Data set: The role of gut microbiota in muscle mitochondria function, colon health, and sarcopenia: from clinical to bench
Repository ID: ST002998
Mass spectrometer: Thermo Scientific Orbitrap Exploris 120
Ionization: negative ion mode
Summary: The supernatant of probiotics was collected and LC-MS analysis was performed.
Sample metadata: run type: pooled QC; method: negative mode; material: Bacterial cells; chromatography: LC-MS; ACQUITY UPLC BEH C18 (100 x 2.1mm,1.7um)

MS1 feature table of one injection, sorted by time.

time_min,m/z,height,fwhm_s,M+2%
4.61,551.7,2.8e5,3,-
4.61,443.1,2.6e5,4,-
4.61,466.5,2.2e5,3,-
4.61,458.2,1.6e5,4,-
4.61,630.1,1.3e5,9,-
4.61,457.7,1.3e5,5,-
4.61,834.4,1.1e5,4,-
4.62,621.2,8.5e5,3,-
4.62,310.1,7.9e5,3,-
4.62,839.4,4.9e5,3,-
4.62,838.9,4.7e5,3,-
4.62,652.2,2.5e5,5,-
4.62,645.7,2.1e5,3,-
4.62,748.3,1.8e5,5,-
4.62,511.2,1.6e5,3,-
4.62,611.1,1.1e5,12,-
4.64,264.1,4.4e5,4,-
4.64,629.6,4.0e5,2,-
4.64,1008.4,3.7e5,2,-
4.64,1007.9,2.5e5,4,-
4.64,734.6,2.2e5,4,-
4.64,691.2,2.0e5,5,-
4.64,735.3,1.9e5,3,-
4.64,672.3,1.7e5,3,-
4.64,671.9,1.6e5,3,-
4.64,655.3,1.6e5,4,-
4.64,159.0,1.5e5,3,-
4.64,652.7,1.3e5,4,-
4.64,760.2,1.2e5,5,-
4.64,598.2,1.1e5,5,-
4.64,694.7,9.0e4,7,-
4.65,1017.4,6.2e5,3,-
4.65,1016.9,5.8e5,3,-
4.65,677.6,5.1e5,3,-
4.65,749.3,2.9e5,3,-
4.65,629.7,2.6e5,3,-
4.65,486.5,2.5e5,3,-
4.65,805.8,2.3e5,4,-
4.65,625.8,2.1e5,3,-
4.65,671.6,2.0e5,3,-
4.65,935.8,1.4e5,4,-
4.65,110.0,1.3e5,48,-
4.65,207.5,1.3e5,3,-
4.65,689.3,1.2e5,4,-
4.65,466.1,1.1e5,3,-
4.65,714.8,9.6e4,4,-
4.65,661.2,9.5e4,3,-
4.66,374.1,4.8e5,3,-
4.66,815.3,4.4e5,5,-
4.66,814.8,4.2e5,4,-
4.66,519.2,2.9e5,4,-
4.66,468.1,2.3e5,3,-
4.66,678.3,2.0e5,3,-
4.66,486.1,1.7e5,4,-
4.66,945.3,1.6e5,3,-
4.66,374.6,1.5e5,4,-
4.66,148.0,1.2e5,16,-
4.66,256.2,1.0e5,6,-
4.66,783.8,1.0e5,4,-
4.67,351.6,8.0e5,3,-
4.67,569.7,6.5e5,3,-
4.67,704.3,6.3e5,4,-
4.67,844.3,4.6e5,3,-
4.67,513.1,4.4e5,3,-
4.67,698.6,2.1e5,5,-
4.67,802.0,1.8e5,3,-
4.67,699.0,1.5e5,8,-
4.67,733.8,1.5e5,3,-
4.67,945.8,1.3e5,4,-
4.67,559.7,1.2e5,6,-
4.67,695.8,1.0e5,6,-
4.67,715.3,9.4e4,14,-
4.67,592.2,9.3e4,4,-
4.68,843.8,4.1e5,3,-
4.68,570.2,4.0e5,3,-
4.68,1051.5,2.0e5,4,-
4.68,1048.4,1.9e5,3,-
4.68,1052.0,1.6e5,3,-
4.68,698.3,1.6e5,3,-
4.68,665.2,1.6e5,5,-
4.68,845.8,1.5e5,5,-
4.68,1047.9,1.5e5,5,-
4.68,600.2,1.2e5,4,-
4.68,562.2,1.1e5,2,-
4.68,722.3,1.1e5,5,-
4.68,859.3,9.3e4,5,-
4.69,578.7,2.0e6,3,-
4.69,579.2,9.7e5,4,-
4.69,704.6,6.8e5,3,-
4.69,1057.4,5.8e5,3,-
4.69,1056.9,5.7e5,3,-
4.69,704.9,4.2e5,3,-
4.69,878.9,3.5e5,2,-
4.69,878.4,3.3e5,3,-
4.69,692.2,3.2e5,3,-
4.69,656.2,2.5e5,3,-
4.69,984.8,2.2e5,3,-
4.69,985.3,2.0e5,3,-
4.69,656.6,1.8e5,5,-
4.69,692.7,1.7e5,3,-
